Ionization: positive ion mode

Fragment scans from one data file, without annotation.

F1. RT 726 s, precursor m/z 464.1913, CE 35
(213.0827,25)
(213.0958,59)
(214.0992,5)
(286.2095,4)
(287.1924,4)
(287.2129,7)
(288.0952,4)
(288.1309,5)
(288.1680,4)
(389.0833,9)
(389.1041,100)
(390.1073,15)
(390.1404,25)
(403.9885,3)

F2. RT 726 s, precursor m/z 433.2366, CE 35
(130.0881,6)
(144.1042,12)
(151.1142,6)
(169.1254,6)
(253.1499,100)
(254.1364,4)
(254.1533,9)
(298.1884,4)
(298.2099,4)
(299.2134,3)
(314.2185,4)
(314.2421,7)
(346.2156,4)
(372.2027,4)
(372.2331,7)
(416.2253,4)

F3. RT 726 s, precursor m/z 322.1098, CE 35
(215.0737,5)
(234.0936,100)
(286.1107,4)
(305.1053,10)

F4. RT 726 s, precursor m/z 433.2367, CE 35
(130.0881,44)
(133.1031,14)
(144.1042,77)
(148.0992,13)
(151.1143,31)
(169.1255,31)
(190.1113,7)
(244.1428,8)
(253.1330,100)
(254.1364,15)
(254.1533,40)
(255.1656,5)
(298.1885,20)
(299.1917,11)
(299.2134,21)
(304.1444,10)
(304.1668,18)
(312.2031,7)
(312.2264,14)
(313.2333,5)
(314.2186,19)
(314.2422,36)
(315.2450,4)
(328.1680,7)
(346.1888,11)
(346.2157,19)
(372.2027,19)
(372.2332,33)
(373.2362,6)
(374.1455,18)
(375.1488,7)
(375.1794,13)
(415.2684,4)
(416.1898,22)
(416.2253,36)
(417.2289,5)

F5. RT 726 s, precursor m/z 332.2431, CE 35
(135.1189,15)
(144.1043,5)
(153.1300,100)
(154.1334,7)
(157.0523,13)
(171.1413,15)
(195.9885,4)
(195.9998,10)
(256.1520,13)
(256.1692,27)
(272.0994,3)
(273.1771,5)
(305.0759,4)
(314.0238,3)
(314.0474,3)
(314.0715,4)
(314.0934,7)
(314.1278,4)
(314.1522,4)

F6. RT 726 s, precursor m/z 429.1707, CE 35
(149.0206,6)
(151.0365,17)
(193.0486,7)
(195.0529,11)
(195.0643,29)
(221.0811,14)
(237.0617,6)
(237.0767,14)
(239.0769,40)
(239.0924,87)
(243.1263,13)
(252.0246,6)
(253.1110,9)
(253.1307,26)
(253.1475,59)
(265.0911,17)
(265.1092,33)
(283.1005,10)
(283.1207,21)
(287.1546,13)
(309.1377,11)
(327.1244,43)
(327.1491,73)
(328.1277,12)
(328.1526,21)
(361.1951,7)
(371.1766,7)
(372.0517,6)
(385.1901,14)
(385.2201,19)
(389.1596,60)
(389.1917,100)
(390.1633,8)
(390.1953,14)
(411.1403,41)
(411.1752,64)

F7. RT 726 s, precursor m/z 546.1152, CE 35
(370.0287,100)
(370.9803,7)

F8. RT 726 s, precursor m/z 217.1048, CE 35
(83.0856,6)
(126.0915,28)
(130.0652,5)
(137.1324,5)
(152.1433,3)
(155.0703,5)
(157.1013,4)
(171.1170,5)
(172.0758,14)
(176.9719,19)
(180.1384,100)
(181.1418,18)
(189.1274,3)
(193.9901,12)
(194.0022,5)
(194.9826,11)
(198.1489,25)
(199.1120,8)
(199.1518,3)
(200.0709,3)
(208.0143,9)
(212.0005,3)
(212.9844,5)

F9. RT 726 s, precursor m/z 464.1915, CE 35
(199.0756,7)
(213.0909,23)
(214.0629,9)
(261.1019,5)
(287.1467,14)
(288.0356,6)
(288.1203,7)
(288.1370,6)
(288.1588,5)
(289.1049,7)
(289.1405,5)
(301.1178,3)
(331.9742,4)
(337.1616,4)
(349.9848,5)
(375.1073,100)
(376.1109,16)
(384.0501,4)
(385.0706,5)
(390.0952,14)
(405.0136,13)
(408.1059,7)
(440.9715,4)
(441.9643,6)
(445.1677,6)

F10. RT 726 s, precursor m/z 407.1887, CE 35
(349.1945,100)
(349.2162,5)

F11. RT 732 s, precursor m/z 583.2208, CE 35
(407.1154,100)

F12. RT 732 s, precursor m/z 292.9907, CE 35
(130.0681,30)
(146.0848,12)
(186.0143,9)
(186.0249,10)
(205.0024,22)
(205.0217,23)
(222.0118,8)
(233.9999,20)
(234.0147,18)
(234.0839,10)
(234.0990,11)
(246.9958,9)
(248.0260,81)
(248.0424,82)
(249.0214,16)
(249.0334,86)
(249.0503,100)
(251.9556,14)
(251.9722,18)
(251.9883,13)
(252.0101,23)
(252.0265,30)
(265.0750,10)
(269.9653,52)
(269.9831,66)
(269.9993,32)
(271.0181,10)
(274.0828,19)
(274.1005,27)
(274.1179,11)
(274.1350,12)
(275.0820,13)
(275.1008,13)
(275.1179,20)
(287.9747,36)
(287.9953,34)

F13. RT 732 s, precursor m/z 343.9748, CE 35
(147.1190,4)
(165.1305,6)
(167.1091,4)
(169.0266,4)
(239.1334,9)
(255.0559,22)
(255.0730,43)
(267.1483,5)
(267.1666,10)
(299.0249,4)
(302.9354,8)
(302.9578,10)
(315.9852,13)
(316.0088,23)
(320.9446,61)
(320.9688,100)
(321.0119,4)
(321.9718,6)
(325.1048,5)
(326.1122,5)
(338.9540,50)
(338.9804,83)
(339.9835,6)

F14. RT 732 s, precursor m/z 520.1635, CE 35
(191.0737,5)
(343.1046,6)
(343.1319,11)
(344.1154,22)
(344.1420,44)
(345.1029,5)
(345.1451,5)
(410.1241,60)
(410.1594,100)
(411.1282,6)
(411.1628,9)
(503.2786,27)
(503.3270,41)

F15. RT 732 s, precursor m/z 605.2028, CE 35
(429.1260,100)
(430.0836,13)

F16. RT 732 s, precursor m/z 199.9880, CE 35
(74.0977,6)
(96.9629,5)
(114.9740,3)
(157.0688,5)
(158.9655,100)
(159.9733,7)
(176.9768,21)
(177.9617,5)
(177.9719,4)
(181.0695,5)
(181.0914,9)
(181.1021,4)
(182.0731,3)
(182.1123,8)
(182.1227,9)

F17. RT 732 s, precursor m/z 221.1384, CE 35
(84.0823,9)
(89.0613,29)
(133.0890,100)
(147.0840,14)
(161.0637,8)
(165.0589,11)
(175.0802,17)
(175.1165,10)
(176.0751,8)
(176.1121,9)
(176.1229,7)
(176.9918,18)
(179.0753,8)
(179.9486,16)
(192.0592,29)
(192.0707,34)
(193.0630,14)
(193.0743,21)
(193.0915,13)
(193.1279,8)
(194.0865,20)
(194.0980,17)
(197.9482,13)
(197.9595,11)
(198.0950,8)
(198.9630,10)
(198.9740,11)
(203.0641,28)
(203.0762,36)
(203.1005,16)
(203.1126,18)
(203.1368,10)
(203.1491,11)
(204.0594,12)
(204.0711,12)
(204.0960,8)

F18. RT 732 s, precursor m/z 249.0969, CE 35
(157.0496,92)
(158.0528,5)
(160.9897,14)
(169.0237,15)
(179.0002,26)
(185.0444,51)
(189.0911,9)
(193.1223,57)
(202.0864,8)
(203.0550,49)
(203.0914,55)
(203.1068,11)
(204.0079,14)
(204.1020,7)
(205.0159,100)
(205.0603,8)
(207.0658,5)
(208.9438,31)
(208.9771,10)
(220.0965,7)
(222.0186,21)
(225.9151,19)
(226.0015,13)
(226.9231,9)
(226.9541,28)
(227.0732,12)
(230.0812,16)
(230.1178,6)
(230.1387,14)
(231.0657,15)
(231.1014,46)
(231.1132,8)
(231.1388,8)
(232.0608,8)
(232.0956,16)
(232.1332,6)

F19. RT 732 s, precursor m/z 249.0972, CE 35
(157.0536,100)
(160.9937,11)
(169.0281,15)
(179.0051,18)
(185.0390,57)
(185.0497,63)
(193.1165,37)
(193.1280,41)
(203.0489,47)
(203.0610,51)
(203.0852,56)
(203.0975,64)
(203.1116,14)
(204.0142,10)
(205.0095,70)
(205.0218,79)
(208.9373,21)
(208.9499,21)
(222.0115,13)
(222.0256,14)
(225.9079,11)
(225.9219,12)
(226.9160,10)
(226.9303,11)
(226.9472,21)
(226.9615,20)
(227.0654,10)
(227.0797,8)
(230.0740,9)
(230.1098,9)
(231.0579,13)
(231.0718,14)
(231.0936,35)
(231.1084,34)
(231.1304,12)
(232.0894,11)

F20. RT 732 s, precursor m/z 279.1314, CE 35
(103.0388,4)
(120.0833,10)
(123.0555,8)
(149.0269,7)
(151.0436,12)
(151.0516,12)
(152.0356,100)
(169.0534,76)
(170.0659,4)
(219.1060,4)
(233.0621,6)
(233.0768,7)
(233.9999,4)
(234.0145,4)
(234.1024,16)
(234.1176,16)
(237.1157,7)
(237.1309,7)
(243.1300,4)
(250.9072,9)
(250.9241,10)
(251.1569,4)
(251.9026,7)
(251.9196,6)
(252.0095,7)
(252.0264,6)
(259.0784,5)
(259.0955,4)
(261.0832,5)
(261.1129,17)
(261.1301,26)
(261.1440,10)
(261.9103,5)
(261.9284,5)
(263.0992,35)
(263.1173,36)

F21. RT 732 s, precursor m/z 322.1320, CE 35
(137.0983,8)
(155.1094,5)
(165.0942,13)
(177.0517,16)
(183.0950,11)
(183.1054,29)
(199.0138,6)
(199.0258,14)
(201.1046,10)
(201.1167,24)
(215.0655,20)
(216.0686,7)
(216.0820,18)
(233.0752,9)
(233.0901,22)
(241.0958,9)
(258.1054,9)
(258.1230,18)
(259.0893,28)
(259.1069,57)
(260.1103,6)
(268.1075,5)
(269.0731,13)
(269.0917,25)
(276.1152,11)
(277.1178,10)
(277.1373,10)
(287.0829,24)
(287.1029,49)
(287.1212,18)
(304.0720,5)
(304.0894,13)
(304.1082,54)
(304.1305,100)
(306.0951,21)
(306.1179,42)

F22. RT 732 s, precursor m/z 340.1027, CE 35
(164.0098,100)

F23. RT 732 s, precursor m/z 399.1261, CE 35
(199.0252,4)
(205.0896,8)
(224.0887,20)
(224.1028,52)
(224.1179,9)
(224.1318,13)
(275.0066,6)
(275.0264,9)
(284.1475,10)
(339.0154,5)
(352.2135,7)
(355.1200,37)
(355.1482,66)
(356.1513,7)
(356.2289,6)
(357.0251,4)
(381.1316,6)
(381.1653,7)
(382.1341,4)
(382.1802,55)
(382.2105,100)
(383.1827,5)
(383.2140,10)

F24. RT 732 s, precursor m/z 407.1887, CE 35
(349.1226,100)

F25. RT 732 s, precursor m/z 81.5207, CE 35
(56.9657,100)
(70.0126,3)
(79.0193,54)

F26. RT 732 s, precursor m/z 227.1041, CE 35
(183.0724,6)
(205.0846,100)

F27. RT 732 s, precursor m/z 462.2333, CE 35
(141.0204,34)
(159.0313,5)
(227.1188,43)
(227.1332,100)
(228.1364,7)
(261.0498,38)
(261.0673,79)
(262.0695,3)
(286.1156,6)
(287.0991,17)
(287.1211,9)
(320.1200,5)
(320.1436,11)
(403.1402,46)
(403.1740,75)
(404.1776,8)
(444.2001,4)
(444.2393,11)

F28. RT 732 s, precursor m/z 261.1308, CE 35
(136.0756,3)
(150.0911,5)
(182.0811,100)
(183.0465,6)
(188.1182,3)
(198.0889,46)
(215.1179,12)
(216.1129,23)
(217.0890,5)
(217.1050,3)
(217.1164,5)
(219.8976,48)
(233.0809,4)
(233.1283,9)
(237.9083,62)
(239.0225,4)
(239.0587,3)
(242.1034,4)
(243.0136,9)
(243.0606,43)
(243.1009,32)
(243.1138,23)
(243.1371,11)
(243.2107,6)
(244.0635,4)
(244.0966,12)
(244.1181,8)
(255.9189,3)

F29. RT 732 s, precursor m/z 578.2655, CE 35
(367.2086,5)
(385.1885,12)
(385.2201,100)
(385.2452,6)
(386.2238,9)

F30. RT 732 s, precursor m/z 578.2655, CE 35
(339.2118,4)
(385.1887,100)
(386.2231,8)
